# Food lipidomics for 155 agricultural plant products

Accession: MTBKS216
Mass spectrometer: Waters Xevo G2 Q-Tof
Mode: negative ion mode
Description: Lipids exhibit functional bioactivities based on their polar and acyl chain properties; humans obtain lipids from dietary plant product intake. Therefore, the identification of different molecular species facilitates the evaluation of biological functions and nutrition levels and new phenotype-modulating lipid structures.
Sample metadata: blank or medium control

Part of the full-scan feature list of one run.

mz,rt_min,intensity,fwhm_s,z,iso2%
194.928,6.56,2.4e2,2,-,-
223.841,6.56,1.4e2,2,-,-
154.912,6.57,2.5e2,2,-,-
187.943,6.58,3.4e2,3,-,-
181.938,6.58,1.9e2,2,-,-
148.052,6.58,1.4e2,2,-,-
221.845,6.58,4.1e2,3,-,-
137.008,6.59,3.3e2,3,-,-
216.904,6.59,2.7e2,1,-,-
318.718,6.59,1.9e2,2,-,-
672.474,6.59,3.4e2,2,-,-
261.892,6.60,2.9e2,3,-,-
257.820,6.61,3.0e2,2,-,-
160.844,6.61,2.0e2,3,-,-
299.868,6.61,1.7e2,2,-,-
182.839,6.61,1.3e2,3,-,-
693.449,6.61,4.2e2,2,-,-
162.835,6.62,2.5e2,4,-,-
255.819,6.62,3.5e2,2,-,-
139.006,6.62,1.6e2,4,-,-
162.840,6.63,3.5e2,3,-,-
123.053,6.63,1.2e2,2,-,-
146.879,6.63,1.8e2,1,-,-
259.806,6.64,2.6e2,2,-,-
164.833,6.64,2.2e2,1,-,-
769.449,6.65,1.9e2,1,-,-
281.854,6.66,2.7e2,1,-,-
182.844,6.66,1.9e2,2,-,-
162.839,6.67,5.0e2,1,-,-
221.845,6.67,4.2e2,2,-,-
142.880,6.67,2.9e2,3,-,-
123.051,6.67,2.8e2,3,-,-
137.012,6.67,2.5e2,3,-,-
288.753,6.68,1.6e2,3,-,-
223.836,6.68,1.5e2,3,-,-
106.044,6.69,3.4e2,3,-,-
261.889,6.69,2.3e2,2,-,-
324.712,6.69,2.2e2,4,-,-
670.448,6.69,2.1e2,2,-,-
124.053,6.69,1.8e2,2,-,-
174.955,6.69,2.9e2,2,-,-
257.814,6.70,3.7e2,3,-,-
696.467,6.70,2.3e2,2,-,-
148.051,6.71,2.2e2,4,-,-
123.058,6.72,2.6e2,3,-,-
139.007,6.72,2.1e2,2,-,-
134.035,6.72,1.3e2,3,-,-
697.481,6.73,2.9e2,2,-,-
181.934,6.74,4.0e2,2,-,-
693.447,6.74,2.1e2,2,-,-
160.841,6.74,3.9e2,4,-,-
124.049,6.74,1.8e2,2,-,-
673.485,6.74,1.4e2,3,-,-
767.414,6.75,1.5e2,2,-,-
146.963,6.75,1.3e2,1,-,-
669.445,6.76,3.2e2,5,1,-
182.838,6.76,2.2e2,2,-,-
670.434,6.76,1.7e2,2,-,-
107.028,6.76,1.6e2,4,-,-
430.621,6.76,1.5e2,1,-,-
691.425,6.76,2.6e2,2,-,-
174.958,6.76,2.1e2,2,-,-
123.053,6.76,2.1e2,2,-,-
297.876,6.77,1.8e2,2,-,-
127.048,6.77,2.2e2,2,-,-
428.633,6.78,1.2e2,3,-,-
137.035,6.80,1.7e2,2,-,-
122.033,6.81,4.2e2,2,-,-
238.867,6.81,1.8e2,3,-,-
697.485,6.82,1.8e2,2,-,-
121.042,6.82,1.8e2,2,-,-
696.466,6.82,1.6e2,2,-,-
109.046,6.82,4.2e2,2,-,-
106.041,6.82,3.0e2,3,-,-
182.835,6.82,1.3e2,2,-,-
124.051,6.83,2.0e2,3,-,-
137.011,6.83,1.8e2,2,-,-
162.064,6.83,1.6e2,2,-,-
139.006,6.83,1.5e2,3,-,-
357.879,6.83,1.2e2,2,-,-
146.965,6.83,3.6e2,1,-,-
262.891,6.84,1.3e2,2,-,-
288.756,6.84,1.5e2,2,-,-
194.926,6.85,2.5e2,1,-,-
791.416,6.85,2.4e2,2,-,-
697.471,6.85,1.8e2,3,-,-
670.444,6.85,1.7e2,2,-,-
770.431,6.85,1.6e2,2,-,-
261.893,6.85,4.0e2,3,-,-
255.822,6.87,4.2e2,4,-,-
226.903,6.87,2.0e2,3,-,-
199.812,6.87,3.8e2,2,-,-
146.968,6.87,2.4e2,2,-,-
299.869,6.87,1.9e2,2,-,-
695.460,6.88,3.6e2,4,-,-
261.896,6.88,2.8e2,1,-,-
758.450,6.88,2.4e2,2,-,-
146.880,6.88,1.9e2,2,-,-
318.716,6.89,2.3e2,2,-,-
693.445,6.89,2.2e2,2,-,-
